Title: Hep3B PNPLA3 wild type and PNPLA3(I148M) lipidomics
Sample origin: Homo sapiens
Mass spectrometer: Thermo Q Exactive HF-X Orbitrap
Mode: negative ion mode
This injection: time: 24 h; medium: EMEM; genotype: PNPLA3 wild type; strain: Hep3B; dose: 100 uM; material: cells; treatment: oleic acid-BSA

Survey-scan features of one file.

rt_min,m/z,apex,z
0.80,260.8156,2.7e5,-
0.80,214.5015,1.9e5,-
0.80,343.9101,1.3e5,-
0.80,277.8212,1.2e5,-
0.80,269.8443,1.1e5,-
0.81,211.8303,2.1e5,-
0.81,202.8019,1.9e5,-
0.81,206.8395,1.7e5,-
0.81,208.8365,1.6e5,-
0.81,225.8455,9.6e4,-
0.83,221.8513,3.4e5,-
0.83,220.8541,6.7e4,-
0.83,225.8966,5.3e4,-
0.84,223.8483,3.5e5,-
0.84,266.8039,1.2e5,-
0.84,300.8666,8.4e4,-
0.84,212.8490,5.7e4,-
0.86,240.9284,3.4e5,-
0.86,298.8870,2.8e5,-
0.86,230.8995,2.4e5,-
0.86,292.0721,8.5e4,-
0.87,214.0481,3.5e5,-
0.87,374.9064,3.4e5,-
0.87,328.9794,3.4e5,-
0.87,202.9283,3.1e5,-
0.87,452.9227,2.2e5,-
0.87,264.9344,2.1e5,-
0.87,332.9216,1.3e5,-
0.87,510.8811,1.2e5,-
0.87,369.0435,8.9e4,-
0.87,500.8527,8.4e4,-
0.87,217.9762,5.8e4,-
0.89,222.9779,1.4e5,-
0.89,218.1030,8.4e4,-
0.89,259.0975,4.9e4,-
0.89,226.9941,4.5e4,-
0.90,248.9021,1.3e5,-
0.90,310.9309,8.4e4,-
0.90,226.9657,5.3e4,-
0.92,213.0553,5.7e4,-
0.92,331.1331,4.8e4,-
0.92,239.0921,4.5e4,-
0.93,242.9433,2.0e5,-
0.93,333.1131,9.3e4,1
0.93,222.8778,8.9e4,-
0.93,220.8770,6.7e4,-
0.93,216.8792,4.9e4,-
0.93,335.1287,4.1e4,-
0.95,447.1342,1.9e5,1
0.95,543.0730,8.1e4,1
0.95,219.8782,5.8e4,-
0.95,305.0817,5.6e4,-
0.95,351.1238,4.5e4,1
0.95,257.0818,3.8e4,-
0.95,221.8785,3.8e4,-
0.97,411.1601,2.0e5,1
0.97,211.0971,8.9e4,-
0.97,623.2438,5.5e4,1
0.97,229.0866,4.5e4,-
0.97,439.1552,4.1e4,1
0.97,241.0100,3.8e4,-
0.98,242.1759,1.7e5,1
0.98,517.2018,9.6e4,1
0.98,473.1814,4.1e4,1
1.02,922.4806,5.4e4,1
1.02,294.1347,4.2e4,1
1.02,855.0331,3.6e4,-
1.03,295.1549,9.8e4,1
1.05,419.1112,5.8e4,1
1.06,433.1402,3.4e5,1
1.06,525.1529,3.7e4,1
1.08,271.0159,6.2e4,-
1.09,423.1636,9.2e4,1
1.12,236.1051,7.7e4,1
1.14,220.1464,4.0e4,-
1.15,221.1544,6.4e4,1
1.17,297.1529,2.0e5,1
1.17,239.1286,1.2e5,1
1.17,499.1720,3.7e4,1
1.19,294.1792,7.3e4,1
1.19,356.0752,5.3e4,1
1.22,242.0820,2.1e5,1
1.23,387.2865,1.3e5,1
1.23,308.0751,7.2e4,-
1.27,309.1741,3.6e5,1
1.33,433.1403,2.2e5,1
1.33,293.1395,1.1e5,-
1.33,267.1436,4.6e4,-
1.34,353.2004,2.0e5,-
1.34,388.1555,1.5e5,-
1.34,278.1398,3.7e4,-
1.39,397.2264,9.9e4,1
1.42,441.2526,5.6e4,-
1.44,280.1554,8.5e4,-
1.44,502.1486,7.0e4,-
1.44,389.1588,4.5e4,-
1.47,325.1842,2.8e5,1
1.47,315.2539,7.3e4,1
1.52,233.1544,5.2e4,1
1.57,619.2886,6.4e4,1
1.57,312.1721,5.8e4,1
1.61,555.2726,2.1e5,1
1.63,353.2003,2.7e5,1
1.63,415.3178,3.9e4,1
1.65,221.1543,5.1e4,1
1.66,346.1447,3.8e4,1
1.71,397.2263,1.7e5,1
1.74,512.2992,9.5e4,1
1.74,441.2525,8.7e4,1
1.76,391.2854,1.1e5,1
1.77,612.3306,9.2e4,1
1.77,485.2789,4.0e4,1
1.79,293.1793,3.4e5,1
1.85,250.1446,1.1e5,1
1.85,450.2625,5.5e4,1
1.87,588.3306,1.3e5,1
1.90,538.3149,2.3e5,1
1.91,564.3305,7.3e4,1
1.95,552.2733,8.0e4,1
1.97,476.2782,6.8e4,1
2.01,526.2936,5.1e4,1
2.04,597.3044,4.4e4,1
2.06,528.2732,4.1e4,1
2.07,264.1605,3.6e5,-
2.09,526.3149,1.2e5,1
2.12,265.1639,6.3e4,1
2.14,337.2054,1.6e5,1
2.14,378.1534,9.4e4,1
2.18,597.3044,3.8e4,-
2.31,590.3462,3.6e4,1
2.35,381.2316,1.1e5,1
2.43,492.3541,1.2e5,1
2.43,699.3812,4.0e4,1
2.46,473.2823,2.2e5,1
2.49,425.2577,7.3e4,-
2.54,210.9687,6.3e4,-
2.54,212.9644,4.3e4,-
2.56,608.3181,1.5e5,1
2.56,210.8836,6.1e4,-
2.56,255.2328,4.6e4,-
2.56,297.0589,3.8e4,-
2.56,304.9139,3.8e4,-
2.57,518.3695,1.0e5,1
2.57,469.2838,6.4e4,-
2.57,227.9814,4.3e4,-
2.57,670.2890,3.6e4,-
2.59,242.9943,3.9e4,-
2.60,676.3057,4.4e4,-
2.60,256.9548,4.2e4,-
2.60,220.8771,3.8e4,-
2.62,214.4953,9.7e4,-
2.62,486.9967,5.6e4,-
2.62,348.9538,4.0e4,-
2.65,515.2623,1.8e5,1
2.65,447.2751,7.5e4,1
2.65,321.2103,7.4e4,-
2.68,232.9862,2.1e5,-
2.68,359.0707,3.6e4,-
2.70,441.2466,7.0e4,-
2.70,573.1345,5.0e4,2
2.70,207.0882,4.8e4,-
2.70,344.9789,4.8e4,-
2.70,777.3525,4.2e4,-
2.71,299.9188,1.4e5,-
2.71,709.3650,8.5e4,-
2.71,512.3623,6.6e4,-
2.71,703.3480,6.0e4,-
2.71,242.1758,4.4e4,-
2.71,264.9343,4.1e4,-
2.73,641.3772,2.5e5,1
2.73,271.0159,1.9e5,-
2.73,302.8321,4.4e4,-
2.73,540.3065,4.4e4,-
2.74,573.3369,8.2e4,-
2.74,275.0762,7.4e4,-
2.74,288.2926,6.9e4,-
2.74,281.2486,5.2e4,-
2.76,300.0964,2.1e5,-
2.76,214.4913,8.5e4,-
2.76,634.3335,7.1e4,-
2.76,256.9548,4.1e4,-
2.76,519.3728,3.8e4,-
2.77,553.3249,1.4e5,1
2.77,314.1122,8.3e4,-
2.77,401.0824,4.4e4,-
2.77,498.1524,3.9e4,-
2.77,430.0686,3.9e4,-
2.79,207.9307,4.1e4,-
2.80,546.2812,8.4e4,-
2.80,384.9352,8.4e4,-
2.83,491.2623,1.5e5,1
2.83,423.2750,6.8e4,-
2.85,413.2463,4.0e4,-
2.95,301.2172,5.1e4,-
2.96,339.2326,7.9e4,1
3.03,524.3356,1.1e5,1
3.11,599.3202,1.4e5,1
3.11,436.2832,1.1e5,1
3.14,526.3515,8.6e4,1
3.19,438.2990,3.9e4,1
